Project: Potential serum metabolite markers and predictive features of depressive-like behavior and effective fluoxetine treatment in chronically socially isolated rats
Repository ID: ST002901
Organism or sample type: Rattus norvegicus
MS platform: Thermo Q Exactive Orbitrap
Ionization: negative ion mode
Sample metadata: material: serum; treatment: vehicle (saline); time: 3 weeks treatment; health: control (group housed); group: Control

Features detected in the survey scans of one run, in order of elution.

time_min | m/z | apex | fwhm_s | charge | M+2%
13.78 | 89.0037 | 4.7e4 | 17 | - | -
13.78 | 161.0577 | 2.3e4 | 10 | - | -
13.78 | 217.0302 | 1.7e4 | 57 | - | -
13.78 | 164.8370 | 1.6e4 | 30 | - | -
13.78 | 270.9921 | 1.2e4 | 13 | - | -
13.78 | 240.9468 | 1.1e4 | 103 | - | -
13.78 | 177.0129 | 9.1e3 | 46 | - | -
13.84 | 135.0312 | 3.1e5 | 50 | - | -
13.84 | 333.0592 | 1.4e5 | 10 | - | -
13.84 | 273.1203 | 9.1e4 | 13 | - | -
13.84 | 159.8704 | 2.5e4 | 83 | - | -
13.84 | 96.9703 | 1.8e4 | 97 | - | -
13.89 | 129.0206 | 3.2e4 | 13 | - | -
13.89 | 243.1714 | 1.9e4 | 13 | - | -
13.89 | 568.3619 | 1.1e4 | 113 | - | -
13.89 | 146.0259 | 9.2e3 | 46 | - | -
13.89 | 207.0463 | 8.9e3 | 26 | - | -
13.95 | 559.2037 | 4.1e5 | 13 | 1 | -
13.95 | 370.0883 | 3.0e5 | 16 | 1 | -
13.95 | 346.1271 | 2.2e5 | 16 | 1 | -
13.95 | 157.8731 | 8.2e4 | 56 | - | -
13.95 | 627.1914 | 7.8e4 | 16 | - | -
13.95 | 292.0723 | 7.5e4 | 16 | - | -
13.95 | 168.0440 | 5.6e4 | 13 | - | -
13.95 | 319.0911 | 4.8e4 | 16 | - | -
13.95 | 152.9969 | 4.7e4 | 13 | - | -
13.95 | 75.5269 | 4.2e4 | 16 | - | -
13.95 | 448.0316 | 4.1e4 | 16 | - | -
13.95 | 438.0756 | 4.1e4 | 26 | - | -
13.95 | 163.9093 | 3.7e4 | 20 | - | -
13.95 | 243.0276 | 3.2e4 | 10 | - | -
13.95 | 186.9237 | 2.6e4 | 16 | - | -
13.95 | 294.0690 | 2.4e4 | 16 | - | -
13.95 | 171.0073 | 2.3e4 | 16 | - | -
13.95 | 89.0423 | 1.5e4 | 132 | - | -
13.95 | 188.9213 | 1.5e4 | 20 | - | -
13.95 | 414.1144 | 1.4e4 | 20 | - | -
13.95 | 386.0621 | 1.4e4 | 13 | - | -
13.95 | 425.9636 | 1.3e4 | 13 | - | -
13.95 | 187.0230 | 1.0e4 | 20 | - | -
13.95 | 360.0588 | 9.4e3 | 16 | - | -
14.00 | 149.9955 | 4.9e5 | 278 | - | -
14.00 | 155.8753 | 1.8e5 | 53 | - | -
14.00 | 131.0726 | 1.2e5 | 149 | - | -
14.00 | 73.9707 | 1.1e5 | 175 | - | -
14.00 | 89.0474 | 6.9e4 | 49 | - | -
14.00 | 89.0342 | 4.5e4 | 60 | - | -
14.00 | 78.9582 | 4.2e4 | 16 | - | -
14.00 | 89.0160 | 4.2e4 | 76 | - | -
14.00 | 416.0815 | 4.0e4 | 20 | - | -
14.00 | 402.0257 | 2.6e4 | 20 | - | -
14.00 | 695.1789 | 2.4e4 | 16 | - | -
14.00 | 134.0008 | 1.8e4 | 30 | - | -
14.00 | 165.9069 | 1.6e4 | 23 | - | -
14.00 | 817.3086 | 1.4e4 | 13 | - | -
14.00 | 110.0010 | 9.6e3 | 89 | - | -
14.00 | 152.0363 | 8.7e3 | 99 | - | -
14.05 | 91.0292 | 2.5e5 | 30 | - | -
14.05 | 204.0486 | 2.8e4 | 23 | - | -
14.05 | 199.0231 | 1.7e4 | 36 | - | -
14.05 | 166.0155 | 1.6e4 | 60 | - | -
14.05 | 77.0156 | 1.3e4 | 36 | - | -
14.05 | 154.0634 | 9.6e3 | 43 | - | -
14.05 | 482.1020 | 8.5e3 | 20 | - | -
14.05 | 129.0400 | 8.3e3 | 129 | - | -
14.05 | 152.0032 | 8.2e3 | 49 | - | -
14.11 | 129.0570 | 3.3e5 | 66 | - | -
14.11 | 232.0942 | 2.0e4 | 23 | - | -
14.11 | 238.9498 | 1.6e4 | 63 | - | -
14.11 | 99.0461 | 1.4e4 | 192 | - | -
14.11 | 268.1035 | 1.3e4 | 23 | - | -
14.11 | 180.9245 | 1.1e4 | 33 | - | -
14.11 | 127.0044 | 1.0e4 | 92 | - | -
14.11 | 484.0686 | 9.7e3 | 16 | - | -
14.16 | 126.9372 | 3.4e5 | 39 | - | -
14.16 | 129.0206 | 3.7e4 | 79 | - | -
14.16 | 661.3058 | 2.0e4 | 20 | - | -
14.16 | 124.0086 | 2.0e4 | 36 | - | -
14.16 | 175.0063 | 1.5e4 | 20 | - | -
14.16 | 108.0468 | 9.0e3 | 102 | - | -
14.16 | 220.0079 | 9.0e3 | 26 | - | -
14.22 | 129.9769 | 7.2e4 | 102 | - | -
14.22 | 89.0339 | 3.0e4 | 62 | - | -
14.22 | 205.0027 | 1.8e4 | 76 | - | -
14.22 | 711.8289 | 1.2e4 | 20 | - | -
14.22 | 293.0490 | 8.9e3 | 30 | - | -
14.27 | 75.0090 | 3.6e5 | 20 | - | -
14.27 | 86.0002 | 1.9e5 | 26 | - | -
14.27 | 237.0554 | 3.4e4 | 13 | - | -
14.27 | 157.0879 | 1.2e4 | 56 | - | -
14.27 | 306.9993 | 1.1e4 | 56 | - | -
14.27 | 406.9671 | 9.0e3 | 86 | - | -
14.33 | 211.9140 | 2.3e4 | 99 | - | -
14.33 | 294.9532 | 2.3e4 | 43 | - | -
14.33 | 213.9111 | 1.8e4 | 33 | - | -
14.33 | 340.9602 | 9.6e3 | 99 | - | -
14.38 | 362.9407 | 9.8e3 | 76 | - | -
14.38 | 89.0446 | 9.2e3 | 23 | - | -
14.44 | 227.1154 | 2.7e5 | 13 | 1 | -
14.44 | 294.1128 | 4.2e4 | 10 | - | -
14.44 | 102.9898 | 3.8e4 | 92 | - | -
14.44 | 175.9695 | 1.7e4 | 92 | - | -
14.49 | 242.0521 | 5.0e4 | 116 | - | -
14.49 | 131.9857 | 3.5e4 | 86 | - | -
14.49 | 304.9087 | 2.7e4 | 92 | - | -
14.49 | 243.1713 | 2.5e4 | 13 | - | -
14.49 | 112.9839 | 1.5e4 | 33 | - | -
14.49 | 158.9726 | 1.3e4 | 13 | - | -
14.49 | 292.9741 | 8.8e3 | 46 | - | -
14.49 | 125.8744 | 8.5e3 | 13 | - | -
14.55 | 130.9848 | 2.8e5 | 86 | 1 | -
14.55 | 159.9802 | 2.4e5 | 92 | - | -
14.55 | 215.0334 | 7.6e4 | 102 | 1 | 29
14.55 | 157.0002 | 6.6e4 | 96 | - | -
14.55 | 272.9588 | 4.7e4 | 56 | 1 | 27
14.55 | 172.8686 | 3.2e4 | 69 | - | -
14.55 | 148.9507 | 2.8e4 | 89 | - | -
14.55 | 129.0057 | 2.6e4 | 89 | - | -
14.55 | 338.9793 | 1.6e4 | 99 | - | -
14.55 | 228.9638 | 1.3e4 | 33 | - | -
14.55 | 270.9795 | 1.3e4 | 66 | - | -
14.55 | 316.9848 | 1.1e4 | 49 | - | -
14.55 | 342.9570 | 9.9e3 | 96 | - | -
14.55 | 159.1036 | 9.4e3 | 215 | - | -
14.55 | 340.9461 | 9.2e3 | 56 | - | -
14.55 | 408.9337 | 7.9e3 | 36 | - | -
14.60 | 101.0254 | 4.1e5 | 26 | - | -
14.60 | 116.9085 | 1.7e5 | 20 | - | -
14.60 | 226.9664 | 7.1e4 | 89 | - | -
14.60 | 172.9949 | 4.4e4 | 92 | 1 | -
14.60 | 168.8372 | 1.4e4 | 59 | - | -
14.60 | 384.9345 | 9.5e3 | 40 | - | -
14.60 | 265.1477 | 9.1e3 | 96 | - | -
14.66 | 75.0090 | 4.0e5 | 26 | - | -
14.66 | 89.0477 | 6.3e4 | 33 | - | -
14.66 | 214.0493 | 5.8e4 | 16 | - | -
14.66 | 216.0461 | 1.6e4 | 13 | - | -
14.66 | 204.0059 | 1.5e4 | 43 | - | -
14.66 | 221.9740 | 1.3e4 | 16 | - | -
14.66 | 94.0396 | 8.5e3 | 26 | - | -
14.71 | 224.0780 | 8.3e4 | 16 | - | -
14.71 | 89.0039 | 3.8e4 | 13 | - | -
14.71 | 268.1038 | 2.4e4 | 13 | - | -
14.71 | 150.9926 | 8.5e3 | 155 | - | -
14.77 | 197.1050 | 2.6e4 | 13 | - | -
14.82 | 119.9483 | 7.1e4 | 96 | - | -
14.82 | 132.9824 | 4.2e4 | 89 | - | -
14.82 | 189.8588 | 3.5e4 | 63 | - | -
14.82 | 197.0228 | 1.9e4 | 112 | - | -
14.82 | 77.0157 | 1.3e4 | 59 | - | -
14.88 | 160.9771 | 3.0e5 | 89 | 1 | -
14.88 | 91.0293 | 2.2e5 | 26 | - | -
14.88 | 86.0002 | 1.9e5 | 142 | - | -
14.88 | 135.0311 | 8.5e4 | 33 | - | -
14.88 | 258.1457 | 7.2e4 | 16 | - | -
14.88 | 89.0031 | 6.4e4 | 13 | - | -
14.88 | 174.8658 | 8.1e3 | 53 | - | -
14.88 | 97.0302 | 8.1e3 | 16 | - | -
14.93 | 101.0254 | 3.9e5 | 23 | - | -
14.93 | 201.1363 | 3.2e5 | 13 | 1 | -
14.93 | 116.9084 | 1.4e5 | 16 | - | -
14.93 | 203.0054 | 1.0e5 | 89 | - | -
14.93 | 89.0344 | 3.7e4 | 49 | - | -
14.93 | 160.9837 | 3.4e4 | 89 | - | -
14.93 | 315.0182 | 1.9e4 | 96 | - | -
14.93 | 208.9614 | 1.4e4 | 79 | - | -
14.93 | 269.1230 | 1.4e4 | 20 | - | -
14.93 | 192.9765 | 7.9e3 | 86 | - | -
14.99 | 126.9372 | 3.5e5 | 36 | - | -
14.99 | 112.9387 | 8.9e4 | 16 | - | -
14.99 | 126.8822 | 6.3e4 | 112 | - | -
14.99 | 170.8717 | 4.9e4 | 63 | - | -
14.99 | 89.0160 | 4.7e4 | 46 | - | -
14.99 | 270.9920 | 4.3e4 | 92 | - | -
14.99 | 128.8793 | 4.3e4 | 112 | - | -
14.99 | 172.0988 | 1.3e4 | 36 | - | -
14.99 | 158.9723 | 1.2e4 | 23 | - | -
14.99 | 169.9056 | 1.1e4 | 20 | - | -
14.99 | 219.9953 | 1.1e4 | 89 | - | -
14.99 | 158.0009 | 9.7e3 | 96 | - | -
15.04 | 162.8401 | 2.2e5 | 59 | - | -
15.04 | 185.8460 | 1.2e4 | 46 | - | -
15.04 | 161.8767 | 1.2e4 | 26 | - | -
15.04 | 383.0058 | 9.6e3 | 59 | - | -
15.04 | 104.9873 | 8.4e3 | 49 | - | -
15.10 | 166.8341 | 8.4e3 | 20 | - | -
15.10 | 121.0723 | 8.2e3 | 129 | - | -
15.15 | 195.0892 | 7.7e4 | 17 | - | -
15.15 | 274.1406 | 6.9e4 | 13 | - | -
15.15 | 89.0472 | 6.9e4 | 40 | - | -
15.15 | 112.9896 | 3.2e4 | 16 | - | -
15.15 | 121.9453 | 2.1e4 | 102 | - | -
15.15 | 94.9258 | 1.6e4 | 99 | - | -
15.15 | 245.1255 | 1.3e4 | 13 | - | -
15.15 | 178.0447 | 8.7e3 | 66 | - | -
15.21 | 217.1197 | 6.1e4 | 13 | - | -
15.21 | 89.0347 | 4.5e4 | 36 | - | -
15.21 | 112.9910 | 1.8e4 | 53 | - | -
15.21 | 302.9293 | 9.5e3 | 96 | - | -
15.26 | 116.9084 | 1.5e5 | 17 | - | -
